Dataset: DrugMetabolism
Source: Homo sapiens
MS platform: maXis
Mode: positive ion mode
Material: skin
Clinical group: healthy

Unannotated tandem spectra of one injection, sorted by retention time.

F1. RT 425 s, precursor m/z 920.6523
#Peak m/z	rel. int. %
99.0770	35
117.0873	50
175.1334	43
186.1218	36
215.1420	37
233.1722	46
244.1674	68
273.1878	70
331.2281	32
853.5801	34
916.6155	88
917.1228	100
917.6277	75
917.6864	46

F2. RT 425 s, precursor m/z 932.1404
#Peak m/z	rel. int. %
117.0857	6
185.1142	4
215.1497	5
273.1921	4
302.2177	4
447.2973	5
621.4228	4
928.1595	7
928.6577	6
929.1561	13
929.6729	12
930.1702	7
930.6382	30
932.1433	100

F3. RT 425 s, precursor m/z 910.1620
#Peak m/z	rel. int. %
87.0395	17
99.0759	20
108.0830	20
115.0722	16
117.0877	69
137.1041	39
157.1187	18
175.1316	100
204.1520	33
233.1747	42
262.1967	16
291.2204	47
291.7229	20
367.2687	16

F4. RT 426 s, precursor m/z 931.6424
#Peak m/z	rel. int. %
117.0865	2
175.1321	4
186.1267	2
215.1428	2
447.2915	4
563.3809	4
621.4221	3
679.4595	2
737.4971	3
853.5791	2
927.6982	2
929.1641	6
929.6660	11
931.6404	100

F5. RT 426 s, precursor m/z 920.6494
#Peak m/z	rel. int. %
117.0877	94
175.1318	50
186.1243	46
233.1740	52
563.3757	57
621.4208	49
679.4575	51
737.4946	43
795.5432	41
916.6169	74
917.1244	100
917.6266	71
917.6866	63
918.6986	49

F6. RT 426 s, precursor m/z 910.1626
#Peak m/z	rel. int. %
101.0911	23
108.0817	24
115.0727	49
117.0891	74
137.1039	28
157.1211	30
166.1239	26
175.1311	100
204.1528	37
215.1630	29
233.1722	90
262.1951	38
291.2161	62
320.2385	29

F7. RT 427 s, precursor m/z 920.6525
#Peak m/z	rel. int. %
117.0881	60
157.1229	62
175.1304	100
215.1437	51
244.1638	78
273.1872	67
302.2083	57
331.2245	54
563.3771	62
737.5021	56
853.5783	53
916.6201	87
917.1208	87
917.6205	60

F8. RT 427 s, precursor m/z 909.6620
#Peak m/z	rel. int. %
87.0395	23
108.0825	30
115.0693	34
117.0867	62
137.1047	56
157.1190	25
175.1301	100
195.1466	19
204.1558	21
233.1761	66
262.1938	53
291.2169	48
349.2589	25
425.3166	19

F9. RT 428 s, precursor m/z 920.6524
#Peak m/z	rel. int. %
117.0868	100
175.1332	60
186.1233	89
215.1445	77
233.1718	62
273.1865	91
302.2074	97
331.2302	59
389.2556	70
447.2939	63
563.3724	51
679.4547	54
916.6209	60
917.1260	79

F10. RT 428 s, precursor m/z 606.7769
#Peak m/z	rel. int. %
79.0594	17
99.0757	27
108.0810	100
115.0689	20
117.0891	88
137.1039	62
157.1207	16
166.1264	23
175.1316	71
233.1750	39
234.1720	17
291.2142	20
365.1385	35
541.3727	16

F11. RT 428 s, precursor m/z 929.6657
#Peak m/z	rel. int. %
117.0876	37
175.1314	22
186.1217	17
273.1899	30
389.2445	22
505.3271	32
621.4216	38
622.4207	23
679.4531	20
737.5094	27
795.5417	18
853.5814	23
854.5828	18
929.6680	100

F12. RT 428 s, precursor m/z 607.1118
#Peak m/z	rel. int. %
99.0754	34
101.0934	17
108.0824	98
115.0734	46
117.0868	100
137.1048	60
157.1195	16
175.1307	83
195.1474	18
233.1744	76
234.1766	26
291.2096	16
349.2584	21
425.3126	16

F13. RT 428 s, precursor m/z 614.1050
#Peak m/z	rel. int. %
108.0821	100
117.0845	85
137.1034	66
157.1174	30
175.1285	37
195.1475	32
195.8053	28
215.1449	31
233.1762	33
234.1819	31
273.1843	28
389.2433	25
447.2995	48
563.3732	30

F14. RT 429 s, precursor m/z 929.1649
#Peak m/z	rel. int. %
157.1022	18
175.1310	15
186.1222	22
215.1384	15
233.1724	14
244.1804	12
291.2175	13
389.2694	15
505.3448	16
621.4227	23
679.4674	24
737.4997	17
795.5430	23
929.1655	100

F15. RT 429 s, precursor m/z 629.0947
#Peak m/z	rel. int. %
117.0879	10
166.1306	11
174.0703	13
233.1771	13
249.0636	9
249.1056	13
291.1491	16
311.2639	9
357.2126	9
542.2650	10
621.4171	9
625.5304	10
627.2587	12
629.0942	100

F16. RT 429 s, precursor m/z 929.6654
#Peak m/z	rel. int. %
117.0870	19
186.1227	13
244.1645	13
302.2068	25
331.2119	13
447.2975	14
505.3397	17
563.3766	22
621.4167	33
679.4530	17
737.4990	20
853.5751	16
926.6946	14
929.6683	100

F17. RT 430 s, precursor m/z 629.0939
#Peak m/z	rel. int. %
115.0721	6
117.0884	12
157.1192	6
175.1298	8
193.7686	8
203.0886	13
227.2055	9
249.0633	7
261.1308	6
367.2729	5
389.2482	6
625.4962	7
626.5026	6
629.0911	100

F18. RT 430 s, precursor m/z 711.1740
#Peak m/z	rel. int. %
99.0763	26
115.0703	14
117.0843	45
175.1311	36
186.1236	20
233.1722	27
365.1346	100
366.1424	49
389.2467	18
448.2925	16
679.4506	14
707.5754	21
708.5896	26
709.5841	25

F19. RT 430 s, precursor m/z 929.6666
#Peak m/z	rel. int. %
115.0709	11
117.0885	13
157.1213	11
186.1200	22
302.2101	15
447.2981	16
505.3290	11
563.3811	14
621.4228	18
679.4624	14
795.5456	11
853.5768	15
926.6879	11
929.6643	100

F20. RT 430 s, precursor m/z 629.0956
#Peak m/z	rel. int. %
99.0766	11
108.0829	11
137.1059	11
155.0727	8
157.1201	8
175.1287	7
176.1357	7
193.7724	10
203.0967	7
213.1225	8
233.1144	9
262.1352	6
357.2053	10
629.0946	100

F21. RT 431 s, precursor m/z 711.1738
#Peak m/z	rel. int. %
108.0853	19
117.0863	32
137.1020	34
157.1142	25
224.1674	21
233.1789	22
273.1834	16
365.1349	100
366.1399	80
447.2930	24
621.4203	19
707.5768	26
708.5017	25
709.5532	30

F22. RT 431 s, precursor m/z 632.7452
#Peak m/z	rel. int. %
175.1313	14
186.1271	13
215.1452	11
216.1294	9
283.2578	8
447.2925	9
505.3394	13
628.7604	22
629.0901	100
629.4282	80
629.7613	54
630.0969	17
630.4324	16
632.7430	67

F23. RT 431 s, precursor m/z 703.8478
#Peak m/z	rel. int. %
108.0825	20
117.0872	14
118.0899	9
137.1035	11
157.1235	11
159.1354	9
166.1273	20
175.1286	30
233.1725	18
291.2171	15
309.2751	9
365.0972	8
365.1361	100
366.1382	13

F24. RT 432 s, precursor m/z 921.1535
#Peak m/z	rel. int. %
101.0911	40
117.0873	75
157.1188	46
175.1313	72
186.1229	65
215.1447	78
233.1720	47
244.1670	74
273.1864	100
302.2106	52
331.2280	53
447.2998	37
621.4180	39
737.5040	39

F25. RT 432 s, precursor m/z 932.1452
#Peak m/z	rel. int. %
233.1782	1
389.2613	2
447.2922	2
505.3382	1
563.3655	2
679.4630	2
680.4673	1
795.5407	1
853.5898	2
911.6254	2
929.1661	9
929.6596	11
930.1671	4
932.1453	100

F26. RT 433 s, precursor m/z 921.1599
#Peak m/z	rel. int. %
101.0927	48
117.0861	89
175.1319	57
186.1234	100
215.1444	50
233.1747	60
244.1658	67
273.1873	84
302.2092	51
331.2276	57
447.2953	56
621.4177	50
737.5027	52
795.5406	62

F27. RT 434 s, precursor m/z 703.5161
#Peak m/z	rel. int. %
87.0395	16
99.0755	18
108.0827	31
115.0726	17
117.0878	61
118.0908	10
157.1210	19
166.1301	32
175.1331	20
233.1765	24
291.2135	11
365.1363	100
368.2823	10
701.4960	12

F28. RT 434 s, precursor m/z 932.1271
#Peak m/z	rel. int. %
117.0872	11
175.1267	20
186.1220	14
215.1445	17
340.2386	10
447.2864	18
563.3702	11
680.4601	10
737.4959	10
795.5397	17
853.5891	15
929.1603	76
929.6639	100
930.1714	64

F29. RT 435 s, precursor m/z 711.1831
#Peak m/z	rel. int. %
81.0291	11
99.0765	19
108.0816	16
117.0875	39
157.1182	12
166.1270	35
175.1319	18
186.1296	14
233.1672	12
365.1359	100
366.1375	56
707.4926	12
707.5563	17
709.5556	48

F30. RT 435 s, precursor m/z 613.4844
#Peak m/z	rel. int. %
99.0758	23
115.0695	12
117.0875	25
137.1020	9
157.1245	10
166.1270	14
175.1294	16
187.1257	11
215.1490	14
233.1778	10
253.8402	9
389.2538	10
411.3631	100
412.3660	52

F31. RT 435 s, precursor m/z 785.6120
#Peak m/z	rel. int. %
99.0764	15
108.0819	24
117.0869	48
137.1068	14
157.1190	21
166.1241	19
175.1301	27
195.1476	13
233.1743	23
273.1912	13
621.4192	13
783.5373	19
783.8654	17
785.6097	100

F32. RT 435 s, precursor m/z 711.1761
#Peak m/z	rel. int. %
99.0750	21
115.0711	26
117.0860	23
137.1061	34
166.1264	30
175.1321	44
186.1225	26
195.1502	26
215.1520	41
233.1749	22
365.1374	100
366.1375	58
447.2932	22
709.5693	23

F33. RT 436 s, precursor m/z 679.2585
#Peak m/z	rel. int. %
255.2348	5
337.1054	51
338.0622	2
338.1054	8
365.1356	100
366.1393	30
367.1445	3
677.4940	2

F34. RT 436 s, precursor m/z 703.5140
#Peak m/z	rel. int. %
99.0757	14
108.0823	28
117.0880	23
118.0895	12
137.1043	19
157.1203	8
166.1274	17
173.1109	7
175.1327	17
234.1768	13
291.2179	15
365.1375	100
366.1426	14
483.3471	9

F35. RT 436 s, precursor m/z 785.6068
#Peak m/z	rel. int. %
99.0756	19
108.0825	31
115.0724	17
117.0878	68
137.1036	24
157.1204	17
166.1261	28
175.1332	44
195.1476	15
215.1481	24
273.1856	15
783.5341	32
783.8764	22
785.6106	100

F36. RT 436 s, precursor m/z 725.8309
#Peak m/z	rel. int. %
108.0878	8
117.0903	22
175.1308	11
233.1756	9
303.2196	7
306.2085	6
496.3253	7
607.3964	10
663.4500	20
664.4559	8
679.4713	11
723.5794	10
723.8334	7
725.8282	100

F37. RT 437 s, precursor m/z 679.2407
#Peak m/z	rel. int. %
337.1051	43
338.1091	6
339.1085	3
365.1353	100
366.1396	22
367.1376	4
677.5506	2

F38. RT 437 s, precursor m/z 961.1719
#Peak m/z	rel. int. %
108.0816	4
115.0718	4
215.1668	5
381.0919	4
445.2890	5
505.3315	5
795.5463	7
957.6713	7
957.9979	8
958.1904	9
958.6304	6
958.6984	11
959.6552	42
961.1656	100

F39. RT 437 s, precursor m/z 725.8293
#Peak m/z	rel. int. %
99.0727	12
115.0726	14
157.1032	20
175.1300	17
213.1230	17
224.1669	13
233.1777	12
262.1380	14
495.2695	16
496.3375	15
583.4095	12
663.4578	26
685.4282	11
725.8279	100

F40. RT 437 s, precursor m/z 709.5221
#Peak m/z	rel. int. %
108.0828	13
115.0708	6
117.0882	17
166.1252	11
175.1272	7
195.8029	10
196.1352	7
204.1503	7
215.1478	11
224.1714	6
233.1753	13
259.8487	8
365.1346	100
366.1385	22

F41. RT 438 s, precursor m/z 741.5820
#Peak m/z	rel. int. %
87.0415	6
99.0764	6
101.0921	5
117.0875	24
137.1062	11
157.1182	7
175.1314	17
195.1504	4
233.1710	12
262.2000	6
302.2080	4
738.6372	4
739.6014	6
741.5825	100

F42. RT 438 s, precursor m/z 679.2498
#Peak m/z	rel. int. %
337.1051	43
338.1068	8
365.1366	100
366.1393	30
367.1482	3

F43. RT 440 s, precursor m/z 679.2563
#Peak m/z	rel. int. %
337.1023	46
338.1098	9
339.1136	2
365.0801	2
365.1354	100
366.1406	29
367.1480	4
677.4788	2

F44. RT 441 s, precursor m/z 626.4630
#Peak m/z	rel. int. %
115.0744	4
117.0871	17
137.1049	5
166.1274	6
175.1305	7
233.1753	7
291.2157	3
394.9711	5
413.9760	3
476.9935	4
541.0143	5
542.0168	3
623.0314	100
624.0323	29

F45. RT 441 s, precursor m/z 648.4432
#Peak m/z	rel. int. %
108.0808	4
117.0866	2
137.1081	4
174.0786	2
175.1310	5
203.0982	3
204.0896	3
235.1592	2
265.0802	2
289.1621	2
337.1057	100
338.1039	11
553.3522	2
648.4385	22

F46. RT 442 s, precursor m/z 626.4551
#Peak m/z	rel. int. %
108.0833	9
117.0882	14
137.1029	6
175.1322	11
195.1467	5
233.1738	6
243.9381	5
245.9355	7
246.9236	5
329.9584	5
541.0085	9
622.0316	5
623.0317	100
624.0360	24

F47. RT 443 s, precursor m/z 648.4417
#Peak m/z	rel. int. %
193.7677	3
232.1119	3
233.1737	3
286.8573	2
337.1065	100
338.1075	15
447.3004	2
604.4705	2
648.4430	41

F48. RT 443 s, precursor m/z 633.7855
#Peak m/z	rel. int. %
101.0906	31
108.0814	53
117.0872	69
137.1030	100
157.1182	25
166.1253	25
175.1304	40
195.1472	41
215.1505	60
244.1661	40
389.2564	21
447.2942	47
563.3878	20
621.4270	23

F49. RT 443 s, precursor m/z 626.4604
#Peak m/z	rel. int. %
99.0757	8
108.0818	8
117.0878	17
175.1290	13
195.1492	5
233.1736	6
245.9365	5
247.9347	5
291.2141	3
479.0011	3
541.0089	7
559.0173	4
623.0312	100
624.0364	27

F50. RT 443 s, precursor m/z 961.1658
#Peak m/z	rel. int. %
233.1756	1
418.7098	1
563.3784	1
621.4197	2
661.4415	1
680.4696	1
795.5500	2
911.6382	1
957.6720	1
958.1893	6
958.6982	7
959.1913	4
959.3015	1
961.1664	100

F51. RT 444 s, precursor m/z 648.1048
#Peak m/z	rel. int. %
99.0772	3
117.0874	6
175.1328	2
193.7716	3
228.8247	2
247.8260	2
337.1053	100
338.1080	15
438.2864	2
447.2965	4
563.3707	3
644.7540	2
648.1066	60

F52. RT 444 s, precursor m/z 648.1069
#Peak m/z	rel. int. %
108.0835	2
115.0745	3
175.0671	2
175.1313	3
195.1502	2
203.0929	3
305.8703	4
337.1052	100
338.1080	14
621.4202	3
646.4808	2
648.1067	65

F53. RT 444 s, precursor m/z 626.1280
#Peak m/z	rel. int. %
87.0402	4
99.0754	4
108.0819	12
115.0715	7
117.0879	14
137.1033	6
175.1316	7
233.1725	9
331.9591	3
540.0030	3
541.0075	8
622.0256	15
623.0314	100
624.0378	18

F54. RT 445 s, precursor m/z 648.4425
#Peak m/z	rel. int. %
117.0875	3
175.1304	3
337.1047	100
338.1076	14
621.4266	2
648.4398	65

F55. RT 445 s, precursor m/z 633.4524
#Peak m/z	rel. int. %
87.0393	44
108.0817	82
115.0720	87
117.0874	100
137.1030	100
166.1248	96
175.1322	95
195.8014	61
215.1473	54
233.1769	52
273.1860	47
291.2188	49
447.2870	48
505.3351	51

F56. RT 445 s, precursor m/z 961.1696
#Peak m/z	rel. int. %
117.0940	1
302.2068	1
371.2507	1
389.2516	1
621.4148	2
679.4570	1
737.4937	2
795.5372	1
958.1837	7
958.3301	2
958.6887	6
959.2012	3
959.6583	2
961.1655	100

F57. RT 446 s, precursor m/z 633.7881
#Peak m/z	rel. int. %
101.0903	36
108.0822	100
115.0729	33
117.0871	55
137.1036	52
166.1258	57
175.1326	74
195.1461	43
195.8048	53
215.1495	54
244.1634	36
291.2188	33
389.2522	40
447.2905	35

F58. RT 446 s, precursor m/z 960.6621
#Peak m/z	rel. int. %
117.0904	1
233.1761	1
621.3975	1
647.4450	1
738.5461	1
795.5486	1
852.9736	1
853.5779	1
957.7300	1
958.1633	1
958.2031	1
958.5410	1
958.6866	7
960.6658	100

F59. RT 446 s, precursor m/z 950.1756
#Peak m/z	rel. int. %
115.0731	44
117.0882	100
175.1318	60
215.1455	47
244.1672	66
273.1855	40
302.2068	60
505.3358	66
563.3781	72
621.4167	47
679.4563	57
737.4980	70
795.5433	52
853.5838	56

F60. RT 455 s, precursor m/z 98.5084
#Peak m/z	rel. int. %
77.9433	6
77.9961	9
87.0003	100
87.0614	5
87.9979	6
90.9426	15
96.0049	79
97.0059	7

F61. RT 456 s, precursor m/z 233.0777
#Peak m/z	rel. int. %
105.0278	11
146.9584	4
158.0125	5
159.9714	7
163.0683	6
200.0675	6
203.9373	5
209.0626	15
209.9517	5
213.9927	6
215.0239	10
215.9474	7
220.1277	5
233.0771	100

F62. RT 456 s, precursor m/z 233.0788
#Peak m/z	rel. int. %
105.0293	10
141.9556	4
153.9971	5
160.9852	7
164.9838	6
191.9478	3
192.9826	5
194.9044	4
194.9448	4
197.8922	4
209.0603	4
209.2035	7
215.0281	6
233.0764	100
